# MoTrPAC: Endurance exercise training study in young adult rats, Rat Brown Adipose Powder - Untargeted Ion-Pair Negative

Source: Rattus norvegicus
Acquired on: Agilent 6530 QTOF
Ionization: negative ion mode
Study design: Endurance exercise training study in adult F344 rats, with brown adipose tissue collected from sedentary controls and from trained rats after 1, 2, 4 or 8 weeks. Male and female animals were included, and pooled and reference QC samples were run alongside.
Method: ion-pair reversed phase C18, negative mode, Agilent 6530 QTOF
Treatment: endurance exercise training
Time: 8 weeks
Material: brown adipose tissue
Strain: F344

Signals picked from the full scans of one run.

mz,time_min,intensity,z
386.237,14.85,3.7e4,1
327.191,14.85,3.6e4,1
450.263,14.85,2.6e4,1
552.331,14.85,2.2e4,1
520.268,14.85,2.2e4,1
495.140,14.85,1.5e4,-
325.185,14.87,5.0e5,-
500.279,14.87,1.3e5,1
605.321,14.87,8.6e4,1
653.301,14.87,5.3e4,1
589.390,14.87,4.8e4,1
602.347,14.87,4.7e4,1
293.180,14.87,4.4e4,1
585.256,14.87,2.2e4,1
507.273,14.88,5.3e4,1
581.322,14.90,2.3e5,1
578.347,14.90,1.2e5,1
476.279,14.90,7.1e4,1
666.299,14.90,2.8e4,1
844.517,14.90,2.4e4,1
566.330,14.90,2.3e4,1
751.277,14.90,1.4e4,1
524.279,14.93,5.4e4,1
629.321,14.95,5.0e4,1
621.305,14.95,3.3e4,1
626.347,14.95,2.7e4,1
570.300,14.95,2.4e4,-
811.515,14.95,1.2e4,1
548.320,14.97,6.1e4,1
279.233,14.97,3.2e4,1
868.517,14.97,1.5e4,1
605.322,14.98,3.2e5,1
602.347,14.98,2.0e5,1
500.279,14.98,1.5e5,1
690.299,14.98,2.9e4,1
585.256,14.98,2.0e4,1
1148.652,14.98,1.8e4,1
1043.611,14.98,1.5e4,1
526.293,14.98,1.2e4,-
571.290,15.00,1.9e5,1
656.267,15.00,1.6e4,1
718.417,15.02,3.2e4,1
1124.653,15.02,2.3e4,1
948.371,15.02,2.2e4,1
543.306,15.02,1.7e4,-
1019.610,15.02,1.3e4,1
540.331,15.02,1.3e4,1
581.321,15.03,6.3e5,1
578.347,15.03,4.7e5,1
476.278,15.03,1.3e5,1
1100.653,15.03,7.9e4,1
995.610,15.03,2.5e4,1
663.324,15.03,2.0e4,1
660.349,15.03,1.8e4,1
1097.678,15.03,1.6e4,1
561.256,15.03,1.6e4,1
666.298,15.05,5.3e4,1
146.966,15.05,4.9e4,-
1185.630,15.05,2.3e4,1
271.228,15.05,1.2e4,-
362.237,15.07,5.9e4,1
509.289,15.07,3.0e4,1
751.276,15.07,1.9e4,1
836.253,15.07,1.8e4,1
921.231,15.07,1.2e4,1
339.200,15.08,1.2e5,1
1028.337,15.08,2.4e4,1
337.205,15.08,2.0e4,1
975.497,15.08,1.4e4,1
698.287,15.10,1.6e6,1
695.313,15.10,9.6e5,1
61.989,15.10,7.4e5,-
597.305,15.10,1.0e5,1
483.273,15.10,2.3e4,1
682.287,15.10,1.4e4,-
526.294,15.12,2.2e4,1
307.195,15.12,1.4e4,1
631.337,15.12,1.3e4,1
595.385,15.13,7.2e4,1
452.279,15.13,2.5e4,1
557.322,15.15,3.2e5,1
554.347,15.15,1.7e5,1
642.299,15.15,3.9e4,1
727.277,15.15,2.3e4,1
812.254,15.15,2.0e4,1
1052.653,15.15,1.8e4,1
388.253,15.17,5.9e4,1
522.285,15.17,2.3e4,1
509.289,15.18,4.0e4,1
381.232,15.18,1.3e4,-
297.244,15.18,1.3e4,1
716.256,15.21,1.7e4,1
524.319,15.23,1.3e5,1
255.233,15.23,6.6e4,1
301.218,15.23,4.4e4,1
546.302,15.23,4.2e4,1
607.337,15.23,2.8e4,1
527.338,15.23,2.5e4,-
458.350,15.23,1.8e4,1
604.363,15.23,1.6e4,-
923.654,15.23,1.4e4,1
583.337,15.25,1.2e5,1
478.294,15.25,6.8e4,1
580.363,15.25,6.6e4,1
544.328,15.25,2.6e4,1
668.315,15.25,1.2e4,1
1078.670,15.26,1.5e4,1
1019.652,15.26,1.3e4,1
924.372,15.26,1.2e4,1
537.256,15.28,1.8e4,1
643.308,15.28,1.8e4,1
452.279,15.30,2.4e5,1
277.218,15.30,1.4e5,1
947.611,15.30,6.5e4,1
772.550,15.30,4.8e4,1
540.332,15.30,1.2e4,1
554.348,15.31,1.5e6,1
557.323,15.31,1.2e6,1
1052.655,15.31,3.0e5,1
1049.680,15.31,1.3e5,1
722.534,15.31,7.4e4,1
636.350,15.31,4.6e4,1
639.325,15.31,3.9e4,1
1137.632,15.31,3.9e4,1
480.307,15.31,3.1e4,-
227.202,15.33,2.2e5,1
312.178,15.33,1.6e4,-
309.205,15.33,1.3e4,1
642.299,15.35,5.3e4,-
1045.668,15.35,2.1e4,1
550.335,15.36,4.9e4,1
619.319,15.36,4.3e4,1
281.249,15.36,4.0e4,1
413.291,15.36,3.9e4,1
727.277,15.36,1.8e4,-
812.254,15.36,1.7e4,1
572.317,15.36,1.6e4,1
484.365,15.36,1.4e4,1
599.320,15.38,6.0e4,1
478.295,15.40,5.0e5,1
563.272,15.40,5.6e4,1
973.627,15.40,4.1e4,1
560.300,15.40,2.0e4,1
957.596,15.40,1.6e4,1
999.642,15.41,3.9e4,1
1078.669,15.41,2.7e4,1
648.249,15.41,1.7e4,1
583.337,15.43,3.3e5,1
580.363,15.43,2.4e5,1
1104.685,15.43,2.3e4,1
528.310,15.43,2.0e4,1
729.385,15.43,1.3e4,1
665.340,15.43,1.2e4,1
668.314,15.45,3.3e4,1
753.291,15.45,1.4e4,1
253.217,15.46,1.4e5,1
838.269,15.46,1.4e4,1
335.220,15.46,1.3e4,1
821.434,15.46,1.2e4,1
327.233,15.48,4.2e5,1
412.210,15.48,3.2e4,1
409.236,15.48,2.4e4,1
848.580,15.48,1.4e4,1
822.566,15.48,1.4e4,1
413.291,15.50,2.2e4,1
1094.652,15.51,1.3e4,1
599.321,15.53,1.8e6,1
684.298,15.53,1.6e5,1
769.275,15.53,5.0e4,1
681.323,15.53,4.0e4,1
854.253,15.53,2.5e4,1
436.284,15.55,1.4e5,1
939.230,15.55,1.4e4,1
521.261,15.56,2.0e4,1
303.234,15.58,1.1e6,1
388.211,15.58,8.9e4,1
385.236,15.58,5.3e4,1
629.455,15.58,4.0e4,1
607.473,15.58,3.8e4,1
541.326,15.58,3.5e4,1
538.350,15.58,1.8e4,1
473.283,15.60,5.3e4,1
623.417,15.60,2.7e4,1
524.300,15.61,8.0e4,1
609.277,15.61,1.5e4,1
466.295,15.61,1.5e4,1
609.352,15.61,1.2e4,1
390.269,15.63,4.6e4,1
571.337,15.65,7.1e4,1
568.362,15.65,3.2e4,1
511.304,15.65,1.5e4,1
462.299,15.66,6.0e4,1
788.581,15.66,2.1e4,1
241.217,15.66,1.7e4,1
443.239,15.66,1.2e4,1
279.233,15.68,3.1e6,1
559.473,15.68,1.8e5,1
364.211,15.68,1.3e5,1
581.455,15.68,1.3e5,1
361.236,15.68,1.1e5,1
